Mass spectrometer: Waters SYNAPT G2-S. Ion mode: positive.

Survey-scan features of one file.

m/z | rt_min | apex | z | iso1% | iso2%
385.234 | 11.21 | 1.5e2 | - | - | -
301.166 | 11.29 | 4.8e2 | - | - | -
262.114 | 11.29 | 3.7e2 | - | - | -
302.145 | 11.29 | 2.8e2 | - | - | -
263.164 | 11.29 | 2.7e2 | - | - | -
153.103 | 11.29 | 2.5e2 | - | - | -
844.738 | 11.34 | 8.1e2 | - | - | -
455.310 | 11.34 | 4.7e2 | - | - | -
130.066 | 11.34 | 4.4e2 | - | - | -
151.123 | 11.34 | 3.8e2 | - | - | -
771.611 | 11.34 | 3.0e2 | - | - | -
447.903 | 11.34 | 2.2e2 | - | - | -
188.118 | 11.34 | 2.0e2 | - | - | -
436.857 | 11.34 | 2.0e2 | - | - | -
174.102 | 11.34 | 1.9e2 | - | - | -
190.100 | 11.34 | 1.5e2 | - | - | -
199.181 | 11.42 | 5.9e2 | - | - | -
367.150 | 11.42 | 4.6e2 | - | - | -
149.108 | 11.42 | 2.9e2 | - | - | -
410.857 | 11.42 | 2.7e2 | - | - | -
787.552 | 11.42 | 2.5e2 | - | - | -
179.129 | 11.42 | 2.3e2 | - | - | -
379.917 | 11.42 | 1.5e2 | - | - | -
661.463 | 11.48 | 1.1e3 | - | - | -
707.129 | 11.48 | 3.4e2 | - | - | -
425.131 | 11.48 | 3.2e2 | - | - | -
287.146 | 11.48 | 3.0e2 | - | - | -
275.164 | 11.48 | 2.4e2 | - | - | -
684.202 | 11.53 | 1.3e3 | 1 | 64 | 63
180.113 | 11.53 | 3.2e2 | - | - | -
299.111 | 11.53 | 2.7e2 | - | - | -
312.261 | 11.53 | 2.6e2 | - | - | -
167.118 | 11.53 | 2.6e2 | - | - | -
350.253 | 11.53 | 2.2e2 | - | - | -
221.115 | 11.53 | 2.0e2 | - | - | -
182.189 | 11.53 | 1.7e2 | - | - | -
262.136 | 11.53 | 1.3e2 | - | - | -
193.131 | 11.61 | 3.7e2 | - | - | -
161.020 | 11.61 | 3.2e2 | - | - | -
178.124 | 11.61 | 2.4e2 | - | - | -
207.097 | 11.61 | 2.1e2 | - | - | -
203.129 | 11.61 | 1.8e2 | - | - | -
172.153 | 11.61 | 1.3e2 | - | - | -
357.147 | 11.67 | 9.1e2 | - | - | -
187.092 | 11.67 | 3.3e2 | - | - | -
171.064 | 11.67 | 2.5e2 | - | - | -
151.049 | 11.67 | 1.1e2 | - | - | -
469.329 | 11.75 | 9.8e2 | 1 | 35 | -
758.223 | 11.75 | 3.2e2 | - | - | -
422.880 | 11.75 | 2.0e2 | - | - | -
361.243 | 11.75 | 2.0e2 | - | - | -
165.048 | 11.75 | 1.7e2 | - | - | -
195.123 | 11.75 | 1.6e2 | - | - | -
164.107 | 11.80 | 2.1e2 | - | - | -
120.081 | 11.80 | 2.1e2 | - | - | -
272.155 | 11.80 | 1.7e2 | - | - | -
780.150 | 11.80 | 1.3e2 | - | - | -
185.115 | 11.88 | 7.6e2 | - | - | -
421.228 | 11.88 | 4.8e2 | - | - | -
231.118 | 11.88 | 3.3e2 | - | - | -
228.268 | 11.88 | 2.5e2 | - | - | -
666.988 | 11.88 | 2.4e2 | - | - | -
188.122 | 11.88 | 2.4e2 | - | - | -
361.144 | 11.88 | 1.8e2 | - | - | -
104.072 | 11.88 | 1.6e2 | - | - | -
166.123 | 11.88 | 1.4e2 | - | - | -
255.121 | 11.94 | 5.1e2 | - | - | -
355.152 | 11.94 | 4.8e2 | - | - | -
669.464 | 11.94 | 4.7e2 | - | - | -
317.119 | 11.94 | 4.3e2 | - | - | -
189.053 | 11.94 | 1.9e2 | - | - | -
294.178 | 11.94 | 1.7e2 | - | - | -
331.227 | 11.94 | 1.7e2 | - | - | -
206.128 | 11.94 | 1.7e2 | - | - | -
175.098 | 11.94 | 1.4e2 | - | - | -
245.100 | 11.99 | 8.0e2 | - | - | -
277.176 | 11.99 | 3.2e2 | - | - | -
273.097 | 11.99 | 2.3e2 | - | - | -
235.132 | 11.99 | 2.0e2 | - | - | -
280.098 | 11.99 | 1.7e2 | - | - | -
123.092 | 12.07 | 1.1e3 | - | - | -
164.119 | 12.07 | 4.2e2 | - | - | -
336.131 | 12.07 | 4.1e2 | - | - | -
305.157 | 12.07 | 3.2e2 | - | - | -
181.096 | 12.07 | 3.2e2 | - | - | -
307.152 | 12.07 | 2.7e2 | - | - | -
283.223 | 12.07 | 2.5e2 | - | - | -
200.237 | 12.07 | 2.3e2 | - | - | -
316.182 | 12.07 | 1.7e2 | - | - | -
121.077 | 12.07 | 1.7e2 | - | - | -
231.086 | 12.07 | 1.4e2 | - | - | -
135.004 | 12.13 | 5.0e2 | - | - | -
342.871 | 12.13 | 1.7e2 | - | - | -
126.066 | 12.13 | 1.6e2 | - | - | -
211.095 | 12.13 | 1.5e2 | - | - | -
311.127 | 12.13 | 1.4e2 | - | - | -
663.456 | 12.20 | 1.1e3 | - | - | -
158.097 | 12.20 | 8.9e2 | - | - | -
414.273 | 12.20 | 3.9e2 | - | - | -
241.177 | 12.20 | 3.3e2 | - | - | -
361.148 | 12.20 | 2.8e2 | - | - | -
156.082 | 12.20 | 2.3e2 | - | - | -
327.251 | 12.20 | 2.3e2 | - | - | -
214.113 | 12.20 | 2.2e2 | - | - | -
223.094 | 12.20 | 1.8e2 | - | - | -
326.376 | 12.20 | 1.5e2 | - | - | -
152.083 | 12.26 | 2.3e2 | - | - | -
242.848 | 12.26 | 2.2e2 | - | - | -
273.132 | 12.26 | 2.0e2 | - | - | -
206.190 | 12.26 | 1.6e2 | - | - | -
179.064 | 12.34 | 1.1e3 | - | - | -
125.108 | 12.34 | 5.3e2 | - | - | -
220.111 | 12.34 | 3.3e2 | - | - | -
189.116 | 12.34 | 3.1e2 | - | - | -
329.192 | 12.34 | 2.8e2 | - | - | -
289.179 | 12.34 | 2.7e2 | - | - | -
225.110 | 12.34 | 2.5e2 | - | - | -
124.076 | 12.34 | 2.4e2 | - | - | -
689.533 | 12.34 | 2.3e2 | - | - | -
202.078 | 12.34 | 2.2e2 | - | - | -
349.183 | 12.34 | 2.2e2 | - | - | -
118.066 | 12.34 | 1.8e2 | - | - | -
181.109 | 12.34 | 1.5e2 | - | - | -
467.205 | 12.40 | 1.1e3 | - | - | -
130.159 | 12.40 | 2.6e2 | - | - | -
698.485 | 12.40 | 2.5e2 | - | - | -
166.135 | 12.40 | 2.3e2 | - | - | -
368.424 | 12.40 | 2.1e2 | - | - | -
228.232 | 12.40 | 1.8e2 | - | - | -
321.202 | 12.40 | 1.5e2 | - | - | -
172.100 | 12.40 | 1.4e2 | - | - | -
811.751 | 12.45 | 4.3e2 | - | - | -
133.076 | 12.45 | 2.6e2 | - | - | -
317.124 | 12.45 | 2.5e2 | - | - | -
249.183 | 12.45 | 2.4e2 | - | - | -
258.138 | 12.45 | 2.0e2 | - | - | -
285.130 | 12.53 | 5.3e2 | - | - | -
335.220 | 12.53 | 2.1e2 | - | - | -
132.081 | 12.53 | 2.0e2 | - | - | -
295.188 | 12.53 | 2.0e2 | - | - | -
246.105 | 12.53 | 1.6e2 | - | - | -
157.084 | 12.59 | 6.0e2 | - | - | -
150.103 | 12.59 | 5.5e2 | - | - | -
231.121 | 12.59 | 5.2e2 | - | - | -
343.173 | 12.59 | 3.1e2 | - | - | -
103.076 | 12.59 | 2.9e2 | - | - | -
221.081 | 12.59 | 2.3e2 | - | - | -
443.334 | 12.59 | 2.0e2 | - | - | -
275.161 | 12.59 | 2.0e2 | - | - | -
175.086 | 12.59 | 1.8e2 | - | - | -
122.073 | 12.59 | 1.8e2 | - | - | -
168.114 | 12.59 | 1.7e2 | - | - | -
412.856 | 12.59 | 1.4e2 | - | - | -
371.162 | 12.66 | 1.4e3 | 1 | 20 | -
109.076 | 12.66 | 7.3e2 | - | - | -
180.067 | 12.66 | 2.8e2 | - | - | -
262.112 | 12.66 | 2.0e2 | - | - | -
413.327 | 12.66 | 1.6e2 | - | - | -
144.082 | 12.72 | 4.8e2 | - | - | -
157.085 | 12.72 | 3.6e2 | - | - | -
139.099 | 12.72 | 3.3e2 | - | - | -
245.136 | 12.72 | 3.3e2 | - | - | -
684.199 | 12.72 | 2.9e2 | - | - | -
163.123 | 12.72 | 2.6e2 | - | - | -
337.231 | 12.72 | 2.6e2 | - | - | -
126.087 | 12.72 | 2.1e2 | - | - | -
291.192 | 12.72 | 2.1e2 | - | - | -
299.109 | 12.72 | 2.0e2 | - | - | -
265.144 | 12.72 | 2.0e2 | - | - | -
369.298 | 12.72 | 1.9e2 | - | - | -
221.074 | 12.72 | 1.9e2 | - | - | -
162.106 | 12.72 | 1.8e2 | - | - | -
217.083 | 12.72 | 1.8e2 | - | - | -
203.066 | 12.72 | 1.7e2 | - | - | -
319.224 | 12.72 | 1.7e2 | - | - | -
311.220 | 12.72 | 1.6e2 | - | - | -
505.862 | 12.72 | 1.5e2 | - | - | -
345.189 | 12.72 | 1.4e2 | - | - | -
257.136 | 12.80 | 1.1e3 | - | - | -
355.287 | 12.80 | 4.9e2 | - | - | -
313.162 | 12.80 | 3.0e2 | - | - | -
127.088 | 12.80 | 2.4e2 | - | - | -
329.158 | 12.80 | 2.3e2 | - | - | -
164.107 | 12.80 | 2.2e2 | - | - | -
299.113 | 12.80 | 2.2e2 | - | - | -
161.019 | 12.80 | 2.1e2 | - | - | -
162.113 | 12.80 | 2.1e2 | - | - | -
156.079 | 12.80 | 2.0e2 | - | - | -
214.150 | 12.80 | 2.0e2 | - | - | -
191.105 | 12.80 | 1.8e2 | - | - | -
686.201 | 12.80 | 1.8e2 | - | - | -
177.103 | 12.80 | 1.7e2 | - | - | -
140.068 | 12.80 | 1.6e2 | - | - | -
745.587 | 12.80 | 1.5e2 | - | - | -
299.186 | 12.80 | 1.2e2 | - | - | -
184.980 | 12.80 | 1.2e2 | - | - | -
339.158 | 12.86 | 9.6e2 | - | - | -
317.137 | 12.86 | 5.0e2 | - | - | -
153.114 | 12.86 | 3.3e2 | - | - | -
166.109 | 12.86 | 2.7e2 | - | - | -
844.759 | 12.86 | 1.8e2 | - | - | -
243.085 | 12.86 | 1.8e2 | - | - | -
155.119 | 12.86 | 1.6e2 | - | - | -
172.099 | 12.86 | 1.3e2 | - | - | -
421.233 | 12.91 | 5.4e2 | - | - | -
152.119 | 12.91 | 5.2e2 | - | - | -
354.286 | 12.91 | 4.6e2 | - | - | -
165.138 | 12.91 | 2.1e2 | - | - | -
443.204 | 12.99 | 4.5e2 | - | - | -
274.171 | 12.99 | 3.9e2 | - | - | -
273.095 | 12.99 | 3.6e2 | - | - | -
192.175 | 12.99 | 2.3e2 | - | - | -
231.085 | 12.99 | 1.7e2 | - | - | -
173.107 | 12.99 | 1.6e2 | - | - | -
336.128 | 13.05 | 4.6e2 | - | - | -
745.597 | 13.05 | 3.2e2 | 1 | 72 | -
269.136 | 13.05 | 2.4e2 | - | - | -
234.224 | 13.05 | 1.7e2 | - | - | -
243.140 | 13.05 | 1.3e2 | - | - | -
277.105 | 13.12 | 3.7e2 | - | - | -
151.125 | 13.12 | 2.9e2 | - | - | -
612.183 | 13.12 | 2.5e2 | - | - | -
172.110 | 13.12 | 2.3e2 | - | - | -
279.156 | 13.12 | 2.2e2 | - | - | -
102.129 | 13.18 | 7.6e2 | - | - | -
414.272 | 13.18 | 7.3e2 | - | - | -
385.292 | 13.18 | 4.4e2 | - | - | -
227.126 | 13.18 | 4.0e2 | - | - | -
771.609 | 13.18 | 3.0e2 | - | - | -
269.210 | 13.18 | 2.5e2 | - | - | -
215.126 | 13.26 | 3.4e3 | - | - | -
107.967 | 13.26 | 3.0e3 | - | - | -
125.083 | 13.26 | 1.9e3 | - | - | -
165.114 | 13.26 | 1.2e3 | - | - | -
213.146 | 13.26 | 9.8e2 | - | - | -
128.144 | 13.26 | 9.4e2 | - | - | -
271.152 | 13.26 | 7.7e2 | - | - | -
487.231 | 13.26 | 6.5e2 | - | - | -
187.095 | 13.26 | 6.4e2 | - | - | -
427.843 | 13.26 | 6.3e2 | - | - | -
178.123 | 13.26 | 5.0e2 | - | - | -
393.299 | 13.26 | 4.5e2 | - | - | -
313.236 | 13.26 | 4.4e2 | - | - | -
399.307 | 13.26 | 3.1e2 | - | - | -
283.225 | 13.26 | 2.8e2 | - | - | -
194.118 | 13.32 | 3.1e3 | - | - | -
232.897 | 13.32 | 2.4e3 | - | - | -
148.087 | 13.32 | 1.9e3 | - | - | -
271.166 | 13.32 | 1.7e3 | - | - | -
213.111 | 13.32 | 1.7e3 | - | - | -
231.124 | 13.32 | 1.3e3 | - | - | -
166.085 | 13.32 | 1.2e3 | - | - | -
166.098 | 13.32 | 1.0e3 | - | - | -
110.071 | 13.32 | 9.8e2 | - | - | -
109.077 | 13.32 | 6.1e2 | - | - | -
163.098 | 13.32 | 6.0e2 | - | - | -
134.071 | 13.32 | 4.3e2 | - | - | -
193.132 | 13.32 | 4.2e2 | - | - | -
247.166 | 13.38 | 2.9e3 | - | - | -
103.956 | 13.38 | 2.6e3 | - | - | -
189.114 | 13.38 | 1.4e3 | - | - | -
146.981 | 13.38 | 5.5e2 | - | - | -
130.959 | 13.46 | 3.3e3 | - | - | -
121.958 | 13.46 | 1.7e3 | - | - | -
105.955 | 13.46 | 1.1e3 | - | - | -
122.965 | 13.46 | 1.1e3 | - | - | -
134.943 | 13.46 | 1.0e3 | - | - | -
240.881 | 13.46 | 9.6e2 | - | - | -
137.965 | 13.46 | 8.6e2 | - | - | -
133.064 | 13.46 | 8.4e2 | - | - | -
197.917 | 13.46 | 6.5e2 | - | - | -
108.962 | 13.51 | 2.0e3 | - | - | -
109.960 | 13.51 | 7.3e2 | - | - | -
156.890 | 13.51 | 6.1e2 | - | - | -
220.113 | 13.51 | 4.4e2 | - | - | -
111.969 | 13.59 | 1.0e3 | - | - | -
114.966 | 13.59 | 8.1e2 | - | - | -
160.965 | 13.59 | 4.1e2 | - | - | -
112.980 | 13.59 | 2.8e2 | - | - | -
230.890 | 13.65 | 1.4e3 | - | - | -
792.541 | 13.65 | 7.7e2 | - | - | -
212.919 | 13.65 | 3.9e2 | - | - | -
104.009 | 13.65 | 3.9e2 | - | - | -
186.900 | 13.65 | 3.4e2 | - | - | -
199.179 | 13.65 | 3.1e2 | - | - | -
239.957 | 13.73 | 7.6e2 | - | - | -
141.959 | 13.79 | 1.9e3 | - | - | -
201.956 | 13.79 | 8.2e2 | - | - | -
138.990 | 13.79 | 6.3e2 | - | - | -
173.931 | 13.79 | 5.6e2 | - | - | -
288.921 | 13.79 | 4.5e2 | - | - | -
280.868 | 13.79 | 4.4e2 | - | - | -
297.873 | 13.79 | 3.2e2 | - | - | -
131.951 | 13.84 | 8.5e2 | - | - | -
219.898 | 13.84 | 7.5e2 | - | - | -
275.888 | 13.84 | 6.5e2 | - | - | -
135.992 | 13.84 | 5.7e2 | - | - | -
311.836 | 13.84 | 5.5e2 | - | - | -
210.941 | 13.84 | 4.9e2 | - | - | -
127.979 | 13.84 | 4.8e2 | - | - | -
193.930 | 13.84 | 4.8e2 | - | - | -
138.959 | 13.84 | 4.7e2 | - | - | -
183.958 | 13.84 | 3.2e2 | - | - | -
339.896 | 13.84 | 2.6e2 | - | - | -
130.967 | 13.92 | 3.0e3 | - | - | -
158.962 | 13.92 | 1.8e3 | - | - | -
201.887 | 13.92 | 1.1e3 | - | - | -
307.861 | 13.92 | 8.8e2 | 1 | 30 | 26
172.977 | 13.92 | 8.7e2 | - | - | -
196.911 | 13.92 | 6.6e2 | - | - | -
213.923 | 13.92 | 5.5e2 | - | - | -
193.949 | 13.92 | 4.1e2 | - | - | -
216.943 | 13.92 | 3.4e2 | - | - | -
216.933 | 13.92 | 2.5e2 | - | - | -
344.870 | 13.92 | 1.6e2 | - | - | -
143.041 | 13.92 | 1.4e2 | - | - | -
142.967 | 13.98 | 1.2e3 | - | - | -
222.960 | 13.98 | 7.8e2 | - | - | -
262.857 | 13.98 | 6.9e2 | - | - | -
194.927 | 13.98 | 5.7e2 | - | - | -
234.864 | 13.98 | 4.8e2 | - | - | -
258.886 | 13.98 | 3.9e2 | - | - | -
110.962 | 13.98 | 3.1e2 | - | - | -
160.961 | 13.98 | 2.9e2 | - | - | -
228.885 | 13.98 | 2.5e2 | - | - | -
309.178 | 13.98 | 2.4e2 | - | - | -
157.898 | 13.98 | 2.3e2 | - | - | -
145.930 | 13.98 | 2.2e2 | - | - | -
183.922 | 13.98 | 1.8e2 | - | - | -
191.932 | 14.06 | 9.8e2 | - | - | -
166.934 | 14.06 | 6.8e2 | - | - | -
210.937 | 14.06 | 6.1e2 | - | - | -
207.112 | 14.06 | 3.3e2 | - | - | -
199.943 | 14.06 | 3.1e2 | - | - | -
235.876 | 14.06 | 2.6e2 | - | - | -
217.894 | 14.06 | 2.5e2 | - | - | -
266.891 | 14.06 | 2.3e2 | - | - | -
179.937 | 14.06 | 1.9e2 | - | - | -
151.945 | 14.06 | 1.8e2 | - | - | -
345.855 | 14.06 | 1.7e2 | - | - | -
367.828 | 14.11 | 4.6e2 | - | - | -
329.847 | 14.11 | 3.5e2 | - | - | -
218.867 | 14.11 | 3.3e2 | - | - | -
447.808 | 14.11 | 2.5e2 | - | - | -
552.749 | 14.11 | 1.7e2 | - | - | -
192.930 | 14.19 | 5.4e2 | - | - | -
194.938 | 14.19 | 2.7e2 | - | - | -
408.855 | 14.19 | 2.5e2 | - | - | -
238.934 | 14.19 | 2.4e2 | - | - | -
195.930 | 14.19 | 2.3e2 | - | - | -
100.933 | 14.19 | 2.1e2 | - | - | -
219.935 | 14.19 | 2.1e2 | - | - | -
361.878 | 14.19 | 2.0e2 | - | - | -
131.963 | 14.25 | 7.0e2 | - | - | -
251.869 | 14.25 | 2.5e2 | - | - | -
234.920 | 14.25 | 2.5e2 | - | - | -
162.938 | 14.25 | 2.4e2 | - | - | -
156.993 | 14.25 | 2.1e2 | - | - | -
271.907 | 14.25 | 1.9e2 | - | - | -
173.081 | 14.30 | 3.1e2 | - | - | -
183.916 | 14.30 | 2.7e2 | - | - | -
460.800 | 14.30 | 1.2e2 | - | - | -
305.927 | 14.38 | 3.4e2 | - | - | -
402.809 | 14.38 | 2.0e2 | - | - | -
170.990 | 14.38 | 1.8e2 | - | - | -
180.918 | 14.38 | 1.7e2 | - | - | -
244.896 | 14.38 | 1.6e2 | - | - | -
270.890 | 14.44 | 2.5e2 | - | - | -
358.845 | 14.44 | 1.7e2 | - | - | -
216.923 | 14.44 | 1.0e2 | - | - | -
261.899 | 14.52 | 2.6e2 | - | - | -
295.872 | 14.52 | 2.4e2 | - | - | -
396.791 | 14.57 | 3.6e2 | - | - | -
244.916 | 14.57 | 2.4e2 | - | - | -
394.855 | 14.57 | 2.1e2 | - | - | -
